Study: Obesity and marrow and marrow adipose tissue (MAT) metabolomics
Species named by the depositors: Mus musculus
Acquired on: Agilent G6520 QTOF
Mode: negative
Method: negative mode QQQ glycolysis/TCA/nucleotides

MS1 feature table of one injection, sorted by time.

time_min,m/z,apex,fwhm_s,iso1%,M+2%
3.59,311.171,1.3e3,21,-,-
3.59,497.223,1.2e3,37,-,-
3.59,377.092,8.4e2,9,-,-
3.61,491.249,1.8e3,17,-,-
3.61,473.240,1.4e3,4,-,-
3.61,635.336,1.0e3,33,-,-
3.61,509.229,9.3e2,9,-,-
3.61,409.165,9.1e2,9,-,-
3.61,441.191,8.7e2,8,-,-
3.63,289.912,9.1e2,28,-,-
3.64,479.229,1.5e3,32,-,-
3.64,420.202,1.4e3,20,-,-
3.64,299.202,1.3e3,8,-,-
3.64,316.071,9.7e2,11,-,-
3.64,388.143,8.9e2,6,-,-
3.64,290.909,8.6e2,50,-,-
3.64,335.906,8.4e2,79,-,-
3.64,522.265,8.1e2,18,-,-
3.64,485.237,7.9e2,11,-,-
3.66,501.263,1.8e3,47,-,-
3.66,401.196,1.6e3,16,-,-
3.66,549.277,1.5e3,52,-,-
3.68,445.229,1.9e3,27,-,-
3.68,181.008,1.4e3,7,-,-
3.68,193.073,1.3e3,11,-,-
3.68,269.246,1.0e3,9,-,-
3.68,250.982,8.9e2,6,-,-
3.68,611.303,8.4e2,21,-,-
3.69,565.284,1.5e3,50,-,-
3.69,483.210,1.4e3,20,-,-
3.69,595.302,1.3e3,45,-,-
3.69,435.199,1.3e3,17,-,-
3.69,407.194,1.3e3,19,-,-
3.69,593.307,1.3e3,22,-,-
3.69,185.156,1.2e3,20,-,-
3.69,515.271,1.0e3,19,-,-
3.69,268.907,9.9e2,11,-,-
3.69,641.310,9.6e2,31,-,-
3.69,465.228,9.3e2,24,-,-
3.69,511.223,8.6e2,23,-,-
3.71,431.213,1.7e3,18,-,-
3.71,463.235,1.5e3,23,-,-
3.71,605.321,1.0e3,15,-,-
3.71,569.269,9.7e2,29,-,-
3.73,361.164,1.2e3,19,-,-
3.73,443.225,1.2e3,8,-,-
3.73,265.149,1.1e3,71,-,-
3.73,639.320,9.6e2,41,-,-
3.74,330.982,1.3e3,8,-,-
3.74,230.991,1.0e3,15,-,-
3.74,449.228,8.9e2,14,-,-
3.74,446.233,8.8e2,41,-,-
3.74,357.172,8.1e2,9,-,-
3.74,587.338,7.9e2,9,-,-
3.76,329.097,1.5e3,15,-,-
3.76,437.198,1.4e3,28,-,-
3.76,495.234,1.3e3,11,-,-
3.76,697.353,9.8e2,28,-,-
3.76,637.322,8.9e2,6,-,-
3.76,291.106,8.0e2,11,-,-
3.78,491.250,2.1e3,35,-,-
3.78,343.175,2.0e3,17,-,-
3.78,475.240,2.0e3,42,-,-
3.78,567.271,1.9e3,39,-,-
3.78,381.140,1.3e3,30,-,-
3.78,455.185,1.1e3,19,-,-
3.78,579.304,9.6e2,5,-,-
3.78,430.977,9.4e2,37,-,-
3.78,337.902,8.1e2,35,-,-
3.78,288.069,8.1e2,11,-,-
3.79,415.200,1.4e3,33,-,-
3.79,217.057,1.2e3,12,-,-
3.79,198.957,1.0e3,33,-,-
3.79,509.234,8.6e2,9,-,-
3.81,363.169,1.9e3,28,-,-
3.81,503.267,1.7e3,40,-,-
3.81,391.192,1.2e3,14,-,-
3.81,237.084,1.2e3,16,-,-
3.81,375.180,1.1e3,7,-,-
3.81,481.220,9.5e2,9,-,-
3.81,605.311,9.0e2,16,-,-
3.81,553.264,8.4e2,29,-,-
3.83,417.209,2.2e3,41,-,-
3.83,329.161,2.1e3,24,-,-
3.83,331.148,2.0e3,7,-,-
3.84,263.058,1.5e3,76,-,-
3.84,407.187,1.1e3,30,-,-
3.84,579.296,9.0e2,14,-,-
3.86,487.277,1.7e3,12,-,-
3.86,327.021,1.6e3,31,-,-
3.86,250.982,1.0e3,7,-,-
3.86,313.912,9.6e2,88,-,-
3.86,593.301,9.5e2,26,62,-
3.87,193.084,2.1e3,8,-,-
3.87,313.170,1.1e3,23,-,-
3.87,467.202,8.1e2,11,-,-
3.89,405.188,1.8e3,37,-,-
3.89,489.254,1.4e3,10,-,-
3.89,455.179,1.1e3,20,-,-
3.89,429.201,9.6e2,10,-,-
3.89,379.148,8.3e2,11,-,-
3.91,128.035,1.3e3,86,-,-
3.91,361.170,1.3e3,17,-,-
3.91,211.934,1.2e3,40,-,-
3.91,305.126,1.2e3,16,-,-
3.92,343.170,1.7e3,10,-,-
3.92,181.004,1.1e3,25,-,-
3.92,624.323,1.1e3,39,-,-
3.94,256.239,2.1e3,609,-,-
3.94,193.074,1.6e3,8,-,-
3.94,401.204,1.5e3,20,-,-
3.94,263.062,1.2e3,22,-,-
3.94,315.256,1.2e3,21,-,-
3.94,375.178,1.2e3,12,-,-
3.94,212.930,9.3e2,36,-,-
3.96,415.199,1.1e3,23,-,-
3.97,230.989,1.1e3,41,-,-
3.97,388.136,1.0e3,29,-,-
3.97,139.009,1.0e3,15,-,-
3.97,111.003,8.0e2,22,-,-
3.99,341.035,9.5e2,28,-,-
3.99,511.238,8.9e2,9,-,-
3.99,441.183,7.9e2,11,-,-
4.01,310.905,1.7e3,65,-,-
4.01,347.156,1.7e3,15,-,-
4.01,377.093,1.1e3,27,-,-
4.01,367.125,8.9e2,24,-,-
4.02,325.183,1.3e3,43,-,-
4.02,268.903,1.0e3,49,-,-
4.02,495.238,9.6e2,17,-,-
4.02,317.125,9.2e2,7,-,-
4.04,389.184,2.1e3,16,-,-
4.04,177.044,1.4e3,40,-,-
4.04,288.070,1.0e3,13,-,-
4.04,397.157,8.1e2,13,-,-
4.06,489.264,1.6e3,31,-,-
4.06,327.024,1.4e3,14,-,-
4.06,311.164,1.4e3,13,-,-
4.06,551.279,1.2e3,10,-,-
4.06,473.246,1.0e3,26,-,-
4.06,291.115,9.3e2,8,-,-
4.07,285.108,2.1e3,27,-,-
4.07,421.214,1.6e3,16,35,-
4.07,363.171,1.4e3,23,-,-
4.07,329.161,1.4e3,15,30,-
4.07,375.173,1.3e3,27,-,-
4.07,297.157,8.1e2,15,-,-
4.09,567.277,1.3e3,24,-,-
4.09,396.867,8.1e2,61,-,-
4.11,475.247,1.5e3,7,-,-
4.11,311.170,1.5e3,177,-,-
4.11,217.108,1.2e3,9,-,-
4.11,325.100,1.2e3,8,-,-
4.12,250.041,1.2e3,12,-,-
4.12,401.200,1.1e3,25,-,-
4.12,257.928,9.7e2,26,-,-
4.12,486.256,9.6e2,21,-,-
4.12,297.036,8.8e2,8,-,-
4.12,529.270,8.7e2,15,-,-
4.12,509.245,8.7e2,11,-,-
4.12,291.120,8.6e2,13,-,-
4.12,531.282,8.5e2,7,-,-
4.12,309.105,8.0e2,16,-,-
4.14,329.098,1.8e3,50,-,-
4.14,331.151,1.5e3,7,-,-
4.14,445.225,1.2e3,9,-,-
4.14,315.146,1.1e3,22,-,-
4.14,164.838,8.3e2,129,-,-
4.16,361.181,1.6e3,6,-,-
4.16,241.219,1.1e3,61,-,-
4.19,124.993,1.1e3,16,-,-
4.19,488.273,7.9e2,11,-,-
4.21,345.157,1.6e3,41,-,-
4.22,361.185,1.7e3,7,-,-
4.22,250.045,1.2e3,12,-,-
4.22,269.247,9.5e2,36,-,-
4.24,275.115,1.6e3,29,-,-
4.24,316.068,1.3e3,14,-,-
4.24,463.236,1.0e3,17,-,-
4.24,287.125,1.0e3,15,-,-
4.24,502.260,8.3e2,53,-,-
4.26,285.112,1.9e3,15,-,-
4.26,507.253,1.2e3,11,-,-
4.27,195.034,9.5e2,24,-,-
4.27,486.251,9.0e2,19,-,-
4.27,429.208,8.0e2,9,-,-
4.29,509.251,9.4e2,15,-,-
4.29,515.277,8.4e2,12,-,-
4.31,221.084,1.1e3,18,-,-
4.31,493.246,9.1e2,36,-,-
4.32,276.053,1.2e3,68,-,-
4.32,624.324,9.0e2,47,-,-
4.32,527.273,8.4e2,12,-,-
4.32,253.217,8.1e2,12,-,-
4.32,245.102,7.9e2,9,-,-
4.34,215.094,8.6e2,8,-,-
4.36,435.218,1.5e3,35,-,-
4.36,329.156,1.2e3,18,-,-
4.36,277.130,9.0e2,9,-,-
4.37,421.221,1.7e3,8,-,-
